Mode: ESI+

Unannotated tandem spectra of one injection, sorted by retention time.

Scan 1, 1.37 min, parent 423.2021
m/z        I
=====================
123.0431   64
139.0373   130
165.0536   56
207.0656   35
207.0952   34
223.0933   1000
224.0945   142
225.1089   432
226.1128   91
291.0868   350
292.0900   62

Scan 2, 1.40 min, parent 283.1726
m/z        I
=====================
79.0535    596
81.0710    745
89.0608    1000
92.0531    532
119.0812   872
139.0386   979
153.0531   596
162.0662   404
163.0977   553
167.0214   553
167.0638   638
167.1450   574
169.0256   490
171.0343   404
177.0216   532
179.0747   490
184.0217   681
189.0457   426
190.0634   447
197.0452   426
213.0067   574
217.0342   532
221.0349   660
223.0618   660
225.1057   511
242.0584   702
242.1412   468
245.0344   404
257.0318   447
260.9917   383
265.0996   724
265.1322   490
266.1067   638
275.0785   447
281.0952   979
281.2302   447

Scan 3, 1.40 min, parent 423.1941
m/z        I
=====================
123.0435   137
139.0388   145
147.0421   52
165.0537   67
203.0690   41
207.0687   65
209.0556   34
217.0811   47
223.0943   1000
224.0996   82
225.1083   323
226.1190   32
263.0992   31
291.0268   30
291.0872   438
292.0879   59
319.1045   32
421.0890   32

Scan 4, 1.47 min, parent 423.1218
m/z        I
=====================
123.0445   219
124.0483   31
139.0375   657
140.0421   67
143.0474   36
144.0805   36
165.0543   180
203.0694   31
207.0596   68
207.0950   35
221.0751   36
223.0940   617
224.0940   111
225.0750   99
225.1098   486
259.0906   40
273.0782   54
274.0817   35
290.0573   41
291.0877   1000
292.0884   134
293.1022   35
297.0898   31
311.1883   37
336.1156   35
393.0415   33
415.3395   32

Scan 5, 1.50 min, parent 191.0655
m/z        I
=====================
109.0272   76
116.0572   113
126.0424   99
127.0888   105
137.0935   91
138.9320   76
140.0235   99
144.0952   57
145.1025   57
149.9680   65
154.9695   96
155.1012   82
156.0764   54
156.9603   51
157.0695   65
159.0448   62
166.1139   74
167.0448   68
167.9732   125
168.0182   82
173.0831   51
174.9565   68
175.0752   79
180.0574   85
180.9937   71
191.0659   1000

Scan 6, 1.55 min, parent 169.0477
m/z        I
=====================
81.0361    23
109.0292   44
109.0669   30
111.0080   27
111.0430   45
112.0443   18
119.0483   18
125.0360   18
126.0317   19
141.0549   574
142.0607   47
151.0729   73
151.1441   19
153.0523   21
154.0180   19
169.0488   1000

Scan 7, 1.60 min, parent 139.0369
m/z        I
=====================
93.0331    105
95.0845    176
104.0146   62
111.0481   86
112.0460   96
121.0355   49
122.0601   71
139.0392   1000

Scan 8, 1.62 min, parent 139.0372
m/z        I
=====================
95.0515    86
121.0400   86
122.0582   96
126.9595   89
136.9556   67
139.0388   1000

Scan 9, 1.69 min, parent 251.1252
m/z        I
=====================
147.1138   35
151.0287   51
151.0700   37
155.0863   42
179.0659   50
183.1189   44
186.0736   55
187.0960   33
190.0544   53
190.0968   44
191.0891   29
197.1181   35
198.0776   64
201.0124   61
203.1205   37
204.9972   31
206.0668   39
209.0635   39
211.0640   59
215.1235   37
233.1103   31
235.1298   33
238.0600   86
251.1222   1000

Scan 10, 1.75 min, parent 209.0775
m/z        I
=====================
87.0432    478
119.0866   364
121.1004   386
125.9877   955
131.0565   523
132.0414   546
134.9939   455
143.9975   841
151.1138   1000
167.9680   432
181.0850   568
181.1269   659
185.0302   796
186.9694   728
191.0732   455
191.1075   386
191.1237   455
192.0742   409
193.0118   591
193.0512   364
193.0760   568
195.1239   818
196.0488   637
197.0923   614
204.0796   500
207.1046   546

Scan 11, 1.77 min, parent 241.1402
m/z        I
=====================
93.0649    76
95.0460    52
103.0235   85
111.0432   61
125.0952   49
129.1033   97
133.0634   70
137.0977   70
138.0453   100
138.0890   79
152.1014   61
158.9685   67
165.0926   76
167.1104   58
179.1030   73
181.0852   143
183.0883   97
183.0996   109
189.0577   58
194.1338   70
198.0155   73
199.1008   58
206.1243   70
207.1356   64
212.1199   103
217.0415   85
225.1144   109
241.1409   1000

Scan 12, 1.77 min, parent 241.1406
m/z        I
=====================
93.0622    74
96.0869    40
98.9771    57
99.0794    64
121.0997   52
124.0871   57
125.0907   57
127.0734   44
129.0622   57
137.0257   47
148.0833   47
155.0659   62
160.0609   54
164.0094   72
165.0947   62
165.1237   49
170.9936   47
177.0084   57
177.0762   59
181.1220   54
187.0737   67
188.9181   49
195.0977   96
196.0416   52
196.0844   52
205.1183   44
207.1376   128
218.0407   64
223.0954   136
223.1373   64
225.0909   47
225.1504   44
230.0828   52
235.0603   42
239.1321   57
241.1409   1000

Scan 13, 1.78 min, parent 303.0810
m/z        I
=====================
102.9454   42
121.0685   39
137.0595   1000
138.0559   41
138.0705   45
141.0894   53
143.0685   36
145.1004   55
151.0383   94
163.0391   42
167.0351   47
169.0399   39
194.0747   45
199.0999   39
205.0623   61
206.0750   50
209.1012   41
212.0623   36
217.0825   58
227.0545   42
240.0016   44
241.0954   75
251.1185   38
258.0712   38
258.2014   41
259.0576   59
263.0800   50
268.0698   149
268.1083   52
269.1007   39
284.1758   50
285.0984   45
286.0863   53
293.0998   38
301.0687   45
303.0854   244

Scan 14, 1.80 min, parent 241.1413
m/z        I
=====================
81.0701    78
93.0714    102
97.0638    86
99.0463    78
101.0622   81
102.0664   70
123.0472   86
136.9523   70
138.1831   68
139.0605   60
141.0195   52
148.9964   55
149.0980   52
153.0996   86
158.9720   65
159.1167   57
163.0310   70
163.1098   52
165.0177   81
165.0929   96
167.0499   55
169.0215   57
176.9500   57
177.0673   78
181.0440   60
181.0866   60
182.0721   115
185.0261   94
194.0775   78
198.0524   68
200.0706   81
205.1323   99
210.0327   57
223.1054   68
227.0468   83
241.1412   1000

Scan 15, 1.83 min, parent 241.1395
m/z        I
=====================
79.0525    62
101.0606   55
111.0838   92
116.9854   42
121.0637   65
128.0592   55
139.9961   60
147.0744   47
152.1131   65
154.0620   57
155.1032   67
157.0981   52
165.0059   55
174.0507   65
177.0096   45
181.0875   62
186.0707   57
187.0087   60
187.0728   65
189.1322   47
195.0591   57
201.0434   74
217.0196   55
231.0880   42
235.0447   47
239.1196   57
241.1391   1000

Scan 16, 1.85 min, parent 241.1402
m/z        I
=====================
80.0500    44
91.0534    34
99.0078    34
99.0494    55
109.0977   44
121.1009   48
123.0389   76
124.0856   32
125.0992   51
128.0808   30
141.0913   59
143.1416   32
149.0996   51
151.0406   38
154.0630   57
158.9397   44
163.0302   40
163.1138   34
165.0919   49
167.0730   44
167.1082   36
176.9813   36
177.0952   46
179.1023   53
181.0831   40
187.1121   38
187.1344   63
192.0274   68
194.1226   51
207.1374   51
215.1416   30
221.1153   30
223.0897   51
225.1441   34
235.0884   49
241.1412   1000

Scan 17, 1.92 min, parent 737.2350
m/z        I
=====================
97.0268    40
131.0322   35
170.0584   53
185.0789   310
196.1190   40
209.0749   56
219.0179   50
227.1168   37
259.0651   97
268.0714   38
269.0206   43
315.0427   41
316.0589   56
324.0972   37
335.0533   35
340.1000   52
351.1013   98
367.1253   34
401.0783   39
403.0948   65
406.1108   84
409.1135   35
432.0847   41
496.1442   43
498.0900   77
498.1485   1000
499.1467   159
499.6577   40
501.1631   141
516.0273   35
517.1136   73
518.1199   53
518.1493   35
535.1299   51
560.1899   37
594.7071   35

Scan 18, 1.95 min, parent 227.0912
m/z        I
=====================
99.0315    57
107.0862   99
111.0784   52
121.0249   73
121.0632   95
125.0604   65
135.0427   116
135.0785   86
137.0613   52
138.0586   50
147.0804   55
151.0732   55
152.0465   90
152.9366   59
154.0573   55
161.0325   55
163.0340   52
163.1123   88
166.0606   135
167.0715   1000
168.0775   105
169.0493   92
175.1121   61
178.0629   460
178.2311   67
179.0681   86
181.0438   109
181.0916   57
183.0592   57
183.0968   52
187.0504   59
195.0647   221
196.0749   86
197.0750   78
209.0784   380
227.0927   683

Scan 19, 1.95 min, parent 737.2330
m/z        I
=====================
145.0495   71
159.0059   49
167.0726   44
183.0642   61
185.0791   271
201.0082   49
208.0499   40
212.0079   48
219.0201   41
219.0876   42
228.0269   40
233.0393   40
237.0389   53
239.0168   48
249.0642   44
259.0710   90
269.0712   44
305.0721   73
326.0914   42
351.0594   42
351.1023   61
403.0879   62
424.1315   44
431.1232   54
453.1394   71
498.1463   1000
498.1992   48
498.6520   496
499.1691   147
499.6549   75
501.1506   231
517.1324   233
518.1265   85
535.1395   111
622.6902   44
737.2278   58

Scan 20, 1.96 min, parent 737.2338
m/z        I
=====================
110.0334   34
153.0530   72
184.0832   40
185.0116   46
185.0789   327
223.0501   72
226.1457   43
227.0914   57
251.0947   40
259.0670   89
261.1420   37
268.0676   71
280.0617   40
283.0538   47
309.0577   43
315.0930   73
317.1237   49
331.0893   36
340.0894   36
351.1074   53
353.1186   47
355.1755   46
373.1440   36
445.0904   40
477.1290   36
488.3765   39
498.1497   1000
499.0219   37
499.1515   146
499.6510   65
501.1486   65
501.1711   76
517.1109   145
518.1234   63
633.6718   38
734.8212   37

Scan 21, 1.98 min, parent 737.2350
m/z        I
=====================
133.0517   38
171.1094   43
185.0806   272
186.0835   71
201.0007   32
227.0484   34
227.0866   42
237.0122   50
243.1573   48
259.0638   60
261.1667   38
268.0730   88
274.0653   40
277.0556   34
313.0633   48
333.0453   79
351.1009   77
362.0964   45
385.0797   46
403.0999   52
427.0883   39
432.1402   31
453.1340   46
497.1849   32
498.1471   1000
499.1498   268
499.6610   77
501.1561   113
503.7500   31
517.1266   147
518.1355   66
535.1362   34

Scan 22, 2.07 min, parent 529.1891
m/z        I
=====================
147.1138   44
156.0098   123
173.1176   53
183.0247   47
188.1302   49
205.0515   41
206.0552   43
230.1516   59
241.0729   40
241.1419   67
251.1248   90
252.1255   66
267.1242   76
269.1359   59
271.0298   133
271.1106   60
277.1199   64
281.1159   52
283.1469   102
301.0908   79
306.0549   43
309.1208   64
312.1493   41
313.0929   39
317.0854   80
322.6583   39
341.1532   40
348.1544   60
368.2330   44
369.1417   49
386.1224   44
430.1847   50
452.1907   43
456.1546   44
508.6081   57
529.1938   1000

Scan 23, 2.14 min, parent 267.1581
m/z        I
=====================
99.0411    124
108.0487   70
111.0808   80
112.0663   89
113.0600   76
119.0872   92
121.0970   70
122.0648   73
131.0836   89
137.0603   89
150.0895   73
151.0748   86
152.1048   67
155.0713   86
156.0192   76
159.1002   70
167.0223   92
172.1101   76
176.0730   150
177.0484   67
178.0545   86
181.0824   86
190.1288   80
198.0769   89
198.9594   83
205.0223   67
207.1018   137
207.1443   188
220.9353   83
241.0719   121
249.1115   201
250.1212   175
257.0685   76
261.0685   96
265.1595   115
267.1568   1000

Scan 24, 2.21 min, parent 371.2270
m/z        I
=====================
86.0583    54
89.0618    845
107.0681   86
123.0772   52
126.0926   52
133.0877   1000
135.0884   74
151.0726   120
166.9802   56
177.1121   422
178.1196   52
183.0932   82
209.0695   58
209.1176   122
221.1357   255
222.1164   54
239.0682   84
239.1494   104
247.0737   64
250.9758   58
264.0933   64
265.1665   169
273.1368   60
278.1342   68
283.1721   124
289.0066   76
313.0905   56
327.2017   141
336.1219   118
343.2078   56
351.1797   86
356.1201   54
369.1600   135
369.1916   203
369.2267   64
371.2304   994

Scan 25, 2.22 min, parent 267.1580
m/z        I
=====================
90.0643    40
94.0812    42
97.0307    43
99.0507    40
115.0756   45
119.0680   42
120.0754   57
123.0788   42
139.0698   48
145.0589   52
153.0482   45
156.0092   47
159.0802   99
167.0686   54
167.1039   74
169.1056   42
175.1299   62
177.0415   57
181.0465   45
181.1274   45
190.0666   55
191.1348   48
193.0854   52
197.1315   48
206.0516   55
209.1397   42
213.0961   64
218.0937   48
226.1181   57
235.0955   52
249.0799   45
249.1123   192
257.0661   45
258.0433   66
261.0601   42
267.1548   1000

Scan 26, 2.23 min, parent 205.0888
m/z        I
=====================
81.0702    58
117.0390   56
119.0259   65
119.0865   42
122.0722   40
123.1106   40
125.0955   61
127.0378   48
133.0993   40
141.0937   61
145.0147   40
149.0945   142
159.0256   65
161.0650   177
165.1250   50
170.0630   50
171.0316   52
181.0375   40
182.0683   67
183.0747   61
187.1026   44
188.0313   48
194.0888   56
201.9187   61
203.0745   73
205.0887   1000

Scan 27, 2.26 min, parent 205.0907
m/z        I
=====================
85.0285    44
97.0658    57
109.0656   82
119.0006   44
123.0821   42
125.0899   75
126.0495   117
129.0676   38
141.0919   44
143.0764   66
145.0197   38
159.0894   42
161.0621   40
162.0965   49
163.0262   49
163.1083   40
165.1220   49
171.1143   55
176.0831   64
177.0590   64
181.9760   46
183.0773   135
189.0405   55
193.1159   51
196.0236   71
205.0898   1000

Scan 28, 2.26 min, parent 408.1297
m/z        I
=====================
106.0272   394
109.0276   106
124.0389   658
125.0424   102
137.0996   90
139.1012   84
163.1096   124
184.0903   99
191.0995   115
207.1406   143
219.1007   152
223.1012   84
227.1231   192
237.0701   84
247.1302   81
247.9809   93
249.1172   130
250.0659   96
251.1185   81
268.0818   134
274.1116   112
278.1540   124
285.1336   87
294.1086   84
320.0939   90
329.1414   93
331.1476   102
335.0861   130
349.1856   177
390.1890   87
391.1932   137
392.1748   99
392.2309   84
399.1565   118
406.1985   90
408.1250   1000

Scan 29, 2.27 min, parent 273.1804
m/z        I
=====================
96.0798    45
101.0561   36
108.0445   38
108.0872   46
111.0474   53
113.0720   64
114.0581   92
123.0785   61
141.0663   86
142.0497   36
145.0262   38
150.1127   39
151.1128   36
154.9911   42
155.0847   36
156.0123   121
157.0132   116
157.0881   38
158.0111   56
159.0796   105
163.0813   47
171.0709   36
179.0956   36
181.0195   43
184.0748   75
188.0795   61
193.0497   46
201.0291   43
218.0777   45
219.1389   39
227.0194   43
233.0278   49
237.1102   112
237.1481   53
239.1254   39
273.1781   1000

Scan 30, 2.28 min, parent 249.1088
m/z        I
=====================
83.0864    114
93.0662    108
97.0618    92
125.0575   89
142.0719   89
145.0317   95
148.0489   92
154.0680   60
154.9315   76
160.0791   149
160.9837   82
161.0740   63
161.1181   70
162.9491   82
163.0392   60
163.1111   92
165.1372   70
171.0773   89
173.1310   66
188.0113   89
193.0691   130
193.1209   95
199.1101   66
200.0710   120
207.1270   92
213.1077   63
215.0910   60
215.1131   76
221.0482   73
221.1028   171
223.0099   63
232.1212   95
233.1211   158
233.1503   63
238.0903   85
249.1103   1000

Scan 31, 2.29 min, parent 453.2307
m/z        I
=====================
135.0445   57
140.1075   57
145.1008   54
152.0664   57
155.1057   50
167.0699   48
177.0630   48
208.1291   52
217.1642   59
225.1134   73
229.0392   62
240.0769   74
249.1110   62
251.1325   79
252.1001   57
257.0141   55
265.1037   48
265.1384   52
267.1234   111
267.1543   90
283.0875   52
298.0948   69
300.1375   54
301.1685   66
311.0674   48
315.1196   48
319.1487   48
322.1582   50
325.1298   48
419.1296   62
435.2216   252
435.2668   64
436.2293   79
440.1774   59
451.2170   167
453.2325   1000

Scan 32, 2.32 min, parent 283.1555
m/z        I
=====================
85.0298    250
85.0609    273
95.0806    141
101.0543   168
122.0680   145
126.0651   164
128.0214   168
133.1313   204
139.0066   141
139.1167   123
151.0730   127
155.1093   145
157.0937   241
159.1193   182
170.0538   191
172.0839   168
175.0378   127
176.1110   127
181.0952   123
183.0853   164
187.1096   136
189.1302   123
199.1015   259
205.0802   150
207.0921   155
213.1146   132
217.1232   218
247.1325   500
251.0876   204
256.0487   136
260.0967   223
265.1100   218
265.1417   1000
267.1563   223
279.0850   127
281.1377   705

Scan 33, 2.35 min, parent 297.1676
m/z        I
=====================
84.9554    18
94.0731    17
95.0493    16
95.0909    24
99.0419    39
115.0356   16
121.0396   18
125.0982   33
143.0841   18
145.0630   41
162.0820   20
168.1471   18
177.0025   17
180.0947   16
185.0526   27
185.0973   20
187.0764   29
193.0111   22
196.1086   21
197.1127   19
203.0669   60
207.0913   22
209.1167   24
221.0843   18
222.1512   16
230.1023   19
237.0320   18
253.0777   20
261.0939   19
261.1221   17
279.0863   37
279.1594   41
295.0852   20
295.1173   16
295.1515   83
297.1667   1000

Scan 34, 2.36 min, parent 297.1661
m/z        I
=====================
95.0891    32
97.0593    26
123.1217   31
131.0412   35
136.0594   29
145.0638   39
146.0714   29
149.0614   88
150.0590   33
153.0763   37
159.0766   34
163.0678   30
169.0541   40
177.0052   26
177.0894   43
181.0500   50
181.0896   44
182.0479   48
183.0985   38
185.0605   27
203.0751   58
203.1044   56
209.0386   32
211.0655   35
233.0787   31
245.1192   29
255.1081   32
261.1893   29
263.1230   40
267.0700   43
273.0811   31
278.1261   53
279.1182   63
279.1569   45
279.1814   44
297.1664   1000

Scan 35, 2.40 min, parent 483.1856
m/z        I
=====================
137.0589   53
143.9795   26
147.0464   26
193.0614   52
225.1116   102
239.0961   32
239.1225   39
240.1284   38
251.1713   27
265.0893   46
265.1404   44
265.1749   28
266.0908   31
267.1547   91
281.1038   26
281.1347   69
282.0839   32
283.1425   29
285.1351   26
295.1228   26
297.1149   32
297.1654   28
307.1068   48
311.1344   29
315.1201   42
316.1305   55
333.0980   54
355.1573   30
376.2001   26
396.1565   43
404.1808   32
421.1681   33
463.1873   32
481.1213   45
481.2053   40
483.1852   1000

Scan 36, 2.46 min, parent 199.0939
m/z        I
=====================
85.0282    172
91.0518    132
93.0718    53
95.0500    74
95.0863    130
101.0612   74
107.0461   66
111.0826   63
113.0539   56
123.0838   58
126.0261   63
127.0689   82
137.0415   111
138.0443   66
138.1375   58
141.0534   63
141.0910   63
141.1054   71
147.0112   82
155.0697   130
158.9728   71
167.0327   63
173.0819   82
175.0699   95
176.0808   63
179.0838   138
180.0855   87
180.1113   159
181.0884   193
181.1192   148
188.0723   132
189.0935   87
190.0914   77
192.0909   79
197.1977   58
199.0936   1000

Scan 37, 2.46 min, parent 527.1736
m/z        I
=====================
135.1152   51
137.0582   81
148.0535   50
151.0399   101
156.0101   202
163.0777   75
181.0504   80
225.0734   84
241.0992   75
251.1314   66
257.1317   62
265.1392   161
267.1131   57
267.1557   704
268.1562   143
279.1196   78
281.1075   244
281.1376   316
282.1732   54
283.1062   83
283.1531   844
284.1566   159
285.0187   1000
285.1708   50
287.0178   182
288.0182   63
314.1099   59
317.0837   101
329.1414   50
350.1242   77
353.2388   54
365.1225   59
489.2470   54
508.2569   83
525.2512   143
527.1762   896

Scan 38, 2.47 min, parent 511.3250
m/z        I
=====================
156.0083   39
265.1426   185
267.1565   1000
268.1584   119
281.1339   34
285.0219   55

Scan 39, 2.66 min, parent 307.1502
m/z        I
=====================
82.0112    23
85.0351    41
86.0951    22
98.9760    27
99.0714    26
123.0832   22
129.1284   22
139.0473   41
143.1077   22
149.0661   32
153.0192   24
169.1018   23
177.0607   31
177.0886   27
179.1259   22
205.0092   22
209.0903   25
209.1583   23
221.1503   26
237.1047   28
248.1237   35
249.1082   110
251.1356   29
258.0547   24
259.0581   29
285.0279   34
289.1410   70
290.1528   33
291.1567   25
291.1877   22
299.0250   24
304.1863   22
305.1020   36
305.1282   48
305.1617   23
307.1514   1000

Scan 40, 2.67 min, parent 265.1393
m/z        I
=====================
99.0463    61
101.0578   24
121.1023   20
123.0417   29
129.0674   30
131.0865   24
133.0651   21
139.1147   19
155.0643   21
161.0948   24
167.1033   19
172.0519   23
177.1243   23
187.0761   36
191.1060   28
199.0763   21
202.0544   22
203.0700   40
216.0654   19
219.1393   29
231.1384   25
237.1116   25
247.1022   18
249.1129   608
250.1156   24
263.1225   22
265.1392   1000
